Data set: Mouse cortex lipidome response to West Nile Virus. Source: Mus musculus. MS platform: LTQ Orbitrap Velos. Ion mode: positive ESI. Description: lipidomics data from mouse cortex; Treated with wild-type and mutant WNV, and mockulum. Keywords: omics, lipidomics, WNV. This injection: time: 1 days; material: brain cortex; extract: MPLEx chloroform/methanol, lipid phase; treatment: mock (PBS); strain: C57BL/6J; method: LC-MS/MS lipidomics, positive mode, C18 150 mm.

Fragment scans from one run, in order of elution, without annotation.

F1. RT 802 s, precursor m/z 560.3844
mz,intensity
173.0133,6
183.0710,4
201.8040,5
209.1326,6
229.2238,3
231.0617,4
245.2352,7
273.1391,4
295.1165,4
296.3187,3
318.1889,3
321.2424,11
322.2940,7
351.3399,4
401.4309,4
403.2773,6
404.3196,15
405.0117,4
420.3426,8
421.0923,4
463.3557,4
476.0299,22
488.4075,8
498.0531,6
499.0209,4
501.1817,3
501.9591,4
503.3250,10
505.1967,4
514.2359,6
515.4343,82
516.4041,100
517.2075,19
539.0013,5
543.3868,17
544.4951,10

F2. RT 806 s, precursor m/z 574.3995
mz,intensity
205.2238,6
240.1492,8
252.1425,5
269.3198,5
271.0900,5
315.1353,6
349.1151,5
354.2055,6
361.1910,10
362.2446,11
389.3270,18
396.8412,7
403.0742,20
431.1838,18
432.1676,7
437.4122,6
469.1039,7
472.7425,5
476.1920,5
484.3880,11
487.2575,100
489.1313,11
492.3292,8
493.3408,6
498.3087,6
499.6875,6
510.2374,9
511.2182,9
514.6094,14
516.4484,77
517.3903,7
529.3115,78
537.7098,6
539.2790,15
556.4279,46
557.1629,10

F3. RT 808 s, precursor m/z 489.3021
mz,intensity
353.2663,3
376.2403,5
377.1623,6
389.8688,9
432.3002,53
433.2709,100
472.3293,5
481.1903,7

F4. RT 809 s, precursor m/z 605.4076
mz,intensity
265.3202,17
267.2497,4
321.3685,4
520.3641,3
546.3928,25
547.3307,100
549.3705,11
560.4147,9
587.4633,8
588.3229,4

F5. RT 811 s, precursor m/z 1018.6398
mz,intensity
173.0249,4
218.2272,4
307.2856,5
345.2878,5
360.9116,5
361.7030,7
375.1604,7
431.2259,6
476.8783,6
503.3911,5
510.8797,5
531.2600,83
532.2630,100
621.1668,5
630.9234,5
816.2844,5
864.5701,4
1003.8559,5

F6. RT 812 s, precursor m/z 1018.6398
mz,intensity
531.2700,100
532.2998,83
721.5139,3
816.6031,4
906.1455,4
930.3020,4
931.4535,6
934.4993,4
957.6086,3
961.4214,3
972.6500,3
987.7211,5
1000.7429,9

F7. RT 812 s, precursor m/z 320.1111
mz,intensity
263.0503,24
264.0010,100
303.1227,4

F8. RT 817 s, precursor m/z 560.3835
mz,intensity
162.9993,8
179.0943,5
279.1563,21
321.3631,5
354.9583,5
360.2321,5
383.3459,14
393.3826,16
403.1172,14
427.2733,17
430.2956,16
443.1981,6
462.2034,15
470.2632,16
487.3493,74
515.5425,100
517.2842,13
518.3623,23
524.7948,19
542.5463,45
543.4961,16

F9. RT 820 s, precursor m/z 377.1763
mz,intensity
263.0460,7
264.0496,25
265.0518,33
320.1121,35
321.1149,100
377.1773,73

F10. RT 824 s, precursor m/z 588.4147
mz,intensity
266.1207,4
284.8303,7
290.9305,6
321.2184,5
354.2137,5
377.2391,6
382.2542,8
443.0528,5
456.4269,4
487.3033,8
489.1990,11
490.3322,6
491.1800,4
503.1023,6
506.5684,10
507.5214,6
513.0739,6
525.2809,19
527.4473,10
528.3225,13
529.2701,11
531.2463,12
532.3137,6
542.7988,5
543.5140,23
544.3059,8
545.1479,7
548.2177,13
549.3695,5
552.4335,7
553.1917,76
554.3651,5
569.3950,9
570.4613,99
571.3969,100
579.7227,24

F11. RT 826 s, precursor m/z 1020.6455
mz,intensity
348.9128,7
367.1916,11
491.2436,13
512.2733,13
531.3230,65
532.3380,100
533.3210,50
534.2686,37
604.3801,8
703.3745,9
723.2207,13
736.9375,12
754.2712,13
788.5083,7
824.4991,9
825.2904,12
845.4200,8
850.5787,14
871.0255,14
885.2250,8
912.7001,6
918.7642,7
931.2424,17
932.9297,9
935.4309,48
936.2628,19
937.5494,9
949.0712,10
958.5836,11
976.5740,27
984.4808,9
988.8312,14
990.4098,9
1000.3202,9
1002.5647,16
1003.6444,6

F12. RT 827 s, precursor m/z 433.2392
mz,intensity
98.9840,100
147.1164,5
208.9525,10
210.9495,14
225.0955,3
244.9967,9
377.0903,5
377.1772,3

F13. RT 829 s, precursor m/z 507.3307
mz,intensity
364.2081,22
414.1845,100
447.3023,46
490.3828,51
500.9858,35

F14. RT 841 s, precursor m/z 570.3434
mz,intensity
104.1070,5
184.0730,100
185.0767,34
186.0774,19

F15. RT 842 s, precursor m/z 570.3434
mz,intensity
183.9723,72
184.9973,29
185.9809,15
385.2369,8
514.2948,6
531.2787,3
550.4345,3
551.5697,17
552.3283,100
553.3978,4

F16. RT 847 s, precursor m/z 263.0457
mz,intensity
109.1459,4
127.1152,5
132.9664,11
141.1725,15
147.0652,3
151.1845,7
163.1018,8
168.9326,8
189.1901,5
205.0377,15
220.7866,6
227.2250,3
235.2332,14
245.1821,97
263.0479,100

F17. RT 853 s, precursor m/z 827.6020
mz,intensity
176.0885,18
291.1118,8
339.9388,9
341.1789,39
357.9358,6
385.2576,20
390.9464,13
409.4622,10
473.0686,8
505.1430,13
525.4341,14
531.2812,96
532.2684,65
542.4404,9
545.3074,21
559.2177,8
590.3563,7
627.6150,27
642.8402,30
674.1094,17
695.1261,22
701.5989,14
708.3394,29
724.2708,13
741.8995,30
753.2977,55
767.3409,6
768.1194,7
771.2380,42
772.1794,33
783.3302,44
791.5229,10
795.5948,9
797.6290,21
809.4596,100
810.6520,6

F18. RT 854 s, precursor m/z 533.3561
mz,intensity
320.1129,3
375.1710,47
376.1742,100
431.2339,25
432.2368,93
487.2950,4
488.2993,38
533.3571,6

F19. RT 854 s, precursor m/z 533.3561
mz,intensity
431.2087,6
432.2032,19
487.3656,12
488.2872,100

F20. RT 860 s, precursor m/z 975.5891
mz,intensity
263.0442,5
264.0063,4
319.0789,7
320.0364,5
375.1729,50
376.1444,54
377.2615,21
431.1954,30
432.2395,43
433.1859,17
487.3124,58
488.3189,100
489.3470,51

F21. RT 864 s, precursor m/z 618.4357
mz,intensity
246.2307,100
402.3806,88
437.3015,65
438.4258,38
531.1713,30
573.5170,47
575.3891,29
591.0297,25
614.9662,28

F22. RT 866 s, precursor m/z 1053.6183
mz,intensity
306.8714,9
485.3036,23
496.2686,22
525.2806,37
542.1980,18
551.1747,28
571.4502,10
623.2557,13
629.5863,10
686.5413,23
696.9526,19
709.6115,47
767.5193,38
828.7095,57
916.7629,19
932.7186,19
965.4539,40
980.5179,21
998.8510,31
1019.3014,22
1020.6818,58
1036.7222,100
1048.6304,39

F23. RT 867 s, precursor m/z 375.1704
mz,intensity
263.0461,48
319.1086,100
375.1709,55

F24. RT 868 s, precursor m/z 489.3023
mz,intensity
184.0717,4
319.1064,4
320.1132,13
321.1145,18
375.1667,15
376.1741,73
377.1772,100
432.2361,6
433.2387,21

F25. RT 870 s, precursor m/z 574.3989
mz,intensity
142.0509,4
297.3476,5
377.1606,6
387.3549,7
389.2620,100
403.2921,5
431.2681,12
433.2448,10
476.4197,5
487.2777,96
489.6893,3
490.4377,3
501.2842,6
511.4330,4
516.4009,6
529.2979,49
533.3010,3
555.3471,4
556.3687,30
557.4620,8
565.2797,9

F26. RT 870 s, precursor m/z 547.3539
mz,intensity
104.1072,4
106.8490,4
124.8761,4
184.0728,100
185.0766,55
186.0770,54
187.0810,11
244.1196,3
334.9946,3
346.7758,3
375.1528,11
376.1693,5
431.2195,6
432.2324,6
495.5631,4

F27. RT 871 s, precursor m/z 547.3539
mz,intensity
183.9315,46
185.0350,30
186.0812,17
187.0382,9
200.1473,4
249.1601,5
405.3934,6
428.3112,4
449.0143,3
468.2405,4
487.3681,71
488.4018,30
491.0138,4
502.5248,6
505.3965,4
527.3868,5
528.3640,6
529.3163,100
530.3491,36

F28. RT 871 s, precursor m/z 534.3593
mz,intensity
242.1603,5
287.1069,5
330.9476,4
375.1607,12
376.1734,36
377.1776,81
378.1797,76
392.1003,5
432.2378,11
433.2399,53
434.2427,100
471.8105,6
490.3052,48
527.0286,5
532.3629,5

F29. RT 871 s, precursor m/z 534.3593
mz,intensity
433.1824,9
434.2094,14
489.2310,22
490.2850,100

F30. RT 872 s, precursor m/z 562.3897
mz,intensity
151.1978,10
250.0832,17
255.1578,36
281.2455,7
320.1775,43
362.2651,100
390.4410,19
391.2180,6
421.1619,14
463.2752,19
471.4048,22
487.4569,87
489.3083,46
499.4526,12
500.1899,59
502.5159,29
517.5303,20
526.5342,33
527.3610,34
539.1111,22
544.5022,58
545.3021,76
550.0555,30

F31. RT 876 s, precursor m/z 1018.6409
mz,intensity
531.3167,82
532.3555,100
852.3844,5
932.6316,6
999.4236,5
1018.6519,41

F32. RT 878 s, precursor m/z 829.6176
mz,intensity
227.0973,4
320.2245,9
336.3042,3
343.3652,12
531.3352,100
532.3278,73
554.2656,6
567.4152,5
570.4404,4
571.2637,7
581.6671,6
627.0491,4
634.2653,4
645.5804,10
673.8075,12
690.6854,5
693.1075,5
698.4460,6
727.3558,5
728.5164,5
731.7247,14
741.2819,9
742.4270,13
744.4454,5
770.4438,5
772.3577,4
781.1880,6
782.2377,4
782.8635,6
785.6742,4
793.5704,4
802.2886,4
811.4037,27
816.2988,8

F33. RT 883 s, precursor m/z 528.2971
mz,intensity
145.0391,11
182.0725,10
183.0508,14
231.2547,4
382.1941,5
385.3291,22
387.3256,100
417.0703,20
468.2990,18
472.4173,14
501.3824,7
511.1346,26

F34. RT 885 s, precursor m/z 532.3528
mz,intensity
319.1084,4
375.1711,100
431.2336,82
487.2960,30
532.3539,5

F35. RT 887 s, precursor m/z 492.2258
mz,intensity
161.0359,41
179.0464,14
241.0617,3
259.0125,17
335.0437,45
391.1062,100
447.1690,78

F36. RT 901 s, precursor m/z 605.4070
mz,intensity
265.2344,10
267.2635,6
516.9048,5
545.6050,4
546.4024,13
547.3680,100
560.3228,12
587.5924,6

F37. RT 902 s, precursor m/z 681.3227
mz,intensity
194.9413,100
557.1230,4
570.3138,11
649.3759,3
663.4078,17
664.5695,12

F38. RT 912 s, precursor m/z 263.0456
mz,intensity
106.9483,3
109.1481,6
123.1011,3
137.1647,5
140.9803,5
149.1106,11
151.1679,4
162.0912,3
163.2114,5
165.1391,8
175.1173,7
189.2193,8
217.2749,8
227.1349,4
245.1619,100

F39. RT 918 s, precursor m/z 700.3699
mz,intensity
655.3185,100

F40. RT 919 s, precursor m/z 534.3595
mz,intensity
320.1110,3
375.1700,19
376.1743,71
377.1774,94
431.2312,7
432.2373,37
433.2401,100
488.3001,5
489.3030,45
534.3586,7
